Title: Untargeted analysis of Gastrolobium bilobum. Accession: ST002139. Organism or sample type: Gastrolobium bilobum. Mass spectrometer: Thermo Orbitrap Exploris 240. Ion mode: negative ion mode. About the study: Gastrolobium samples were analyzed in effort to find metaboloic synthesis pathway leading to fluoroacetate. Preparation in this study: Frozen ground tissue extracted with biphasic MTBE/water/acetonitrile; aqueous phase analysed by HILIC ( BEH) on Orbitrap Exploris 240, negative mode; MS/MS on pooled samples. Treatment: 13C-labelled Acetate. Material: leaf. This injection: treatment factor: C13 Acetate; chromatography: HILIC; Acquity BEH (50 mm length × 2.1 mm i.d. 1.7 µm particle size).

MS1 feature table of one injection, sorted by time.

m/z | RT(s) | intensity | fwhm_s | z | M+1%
190.0543 | 58 | 5.8e4 | 3 | - | -
286.0908 | 59 | 1.9e5 | 3 | - | -
273.9423 | 59 | 7.9e4 | 3 | - | -
319.0547 | 59 | 6.4e4 | 1 | - | -
399.9350 | 59 | 5.3e4 | 1 | - | -
254.0801 | 59 | 1.1e5 | 3 | - | -
446.0392 | 59 | 9.4e4 | 3 | - | -
353.1090 | 59 | 8.1e4 | 3 | - | -
101.9338 | 59 | 1.4e5 | 8 | - | -
437.2141 | 59 | 1.1e5 | 2 | - | -
302.0649 | 59 | 6.8e4 | 2 | - | -
394.1245 | 59 | 5.6e4 | 1 | - | -
188.9418 | 59 | 5.2e4 | 10 | - | -
126.9050 | 59 | 6.4e4 | 3 | - | -
430.0758 | 59 | 5.9e4 | 2 | - | -
234.8323 | 59 | 7.5e4 | 9 | - | -
318.0286 | 60 | 2.5e5 | 3 | - | -
303.0811 | 60 | 1.8e5 | 3 | - | -
414.1019 | 60 | 1.5e5 | 3 | - | -
340.9216 | 60 | 1.1e5 | 2 | - | -
56.7494 | 60 | 5.9e4 | 1 | - | -
382.0811 | 60 | 5.5e4 | 1 | - | -
86.0328 | 60 | 5.5e4 | 1 | - | -
292.0311 | 60 | 4.8e5 | 7 | - | -
307.9347 | 60 | 1.5e5 | 6 | - | -
276.0622 | 60 | 7.0e4 | 2 | - | -
411.1340 | 60 | 5.8e5 | 3 | 1 | 24
318.9321 | 60 | 8.7e4 | 2 | - | -
221.0188 | 60 | 6.4e4 | 1 | - | -
160.0615 | 60 | 5.9e4 | 2 | - | -
308.9556 | 60 | 1.6e5 | 4 | - | -
226.9774 | 60 | 9.7e4 | 1 | - | -
63.5041 | 60 | 8.1e4 | 3 | - | -
227.0098 | 61 | 2.5e5 | 5 | - | -
56.7494 | 61 | 5.7e4 | 1 | - | -
100.0121 | 61 | 2.9e5 | 2 | - | -
386.0727 | 61 | 7.4e4 | 4 | - | -
194.9058 | 61 | 5.4e4 | 1 | - | -
365.0729 | 61 | 1.7e5 | 4 | - | -
353.1088 | 61 | 9.1e4 | 1 | - | -
232.0028 | 61 | 7.6e4 | 1 | - | -
189.0041 | 61 | 1.6e5 | 4 | - | -
78.9180 | 61 | 1.1e5 | 4 | - | -
424.1080 | 61 | 1.1e5 | 2 | - | -
345.9634 | 61 | 8.6e4 | 2 | - | -
117.0193 | 61 | 1.7e5 | 4 | - | -
197.0067 | 61 | 1.5e5 | 5 | - | -
257.9868 | 61 | 1.3e5 | 4 | - | -
242.0002 | 61 | 9.0e4 | 1 | - | -
503.1962 | 61 | 7.3e4 | 1 | - | -
227.0545 | 62 | 1.8e5 | 3 | - | -
369.0075 | 62 | 1.1e5 | 4 | - | -
199.9603 | 62 | 5.8e4 | 1 | - | -
115.0037 | 62 | 1.5e5 | 6 | - | -
59.0133 | 62 | 8.1e4 | 4 | - | -
166.9962 | 62 | 4.9e5 | 5 | - | -
80.9168 | 62 | 2.5e5 | 2 | - | -
176.0645 | 62 | 1.1e5 | 4 | - | -
156.9754 | 62 | 7.9e4 | 5 | - | -
88.0040 | 62 | 6.5e4 | 2 | - | -
113.9914 | 62 | 5.7e4 | 1 | - | -
78.9191 | 62 | 2.0e5 | 4 | - | -
230.0052 | 62 | 1.5e5 | 4 | - | -
231.9392 | 62 | 1.0e5 | 5 | - | -
256.9707 | 62 | 3.3e5 | 5 | - | -
430.9870 | 62 | 1.6e5 | 3 | - | -
291.9468 | 62 | 1.6e5 | 5 | - | -
111.0112 | 62 | 1.0e5 | 1 | - | -
423.1047 | 62 | 3.5e5 | 5 | - | -
280.9157 | 62 | 1.4e5 | 3 | - | -
337.0190 | 62 | 1.1e5 | 6 | - | -
309.0464 | 62 | 2.4e5 | 5 | - | -
325.1845 | 62 | 1.6e5 | 3 | - | -
381.0311 | 62 | 1.5e5 | 4 | - | -
554.9967 | 62 | 1.4e5 | 6 | - | -
130.0227 | 63 | 3.0e5 | 5 | - | -
239.0299 | 63 | 2.2e5 | 4 | - | -
220.7668 | 63 | 1.7e5 | 4 | - | -
329.0850 | 63 | 1.2e5 | 2 | - | -
382.0629 | 63 | 1.1e5 | 3 | - | -
331.9478 | 63 | 4.8e5 | 5 | - | -
242.0001 | 63 | 9.3e4 | 1 | - | -
56.7495 | 63 | 9.0e4 | 3 | - | -
402.9467 | 63 | 8.5e4 | 2 | - | -
447.9588 | 63 | 4.5e5 | 4 | 1 | 25
435.9581 | 63 | 2.1e5 | 4 | - | -
503.1958 | 63 | 1.8e5 | 2 | - | -
182.9701 | 63 | 2.8e5 | 5 | - | -
192.0231 | 63 | 2.5e5 | 5 | - | -
308.9841 | 63 | 2.3e5 | 4 | - | -
324.9581 | 63 | 1.5e5 | 4 | - | -
245.0069 | 63 | 1.4e5 | 1 | - | -
425.0031 | 63 | 1.4e5 | 3 | - | -
222.7649 | 63 | 3.1e5 | 3 | - | -
259.0071 | 63 | 2.8e5 | 4 | - | -
224.7628 | 63 | 2.4e5 | 3 | - | -
340.9216 | 63 | 8.3e4 | 2 | - | -
101.0137 | 63 | 6.5e4 | 1 | - | -
101.0244 | 63 | 2.0e5 | 4 | - | -
178.8152 | 63 | 5.2e5 | 4 | - | -
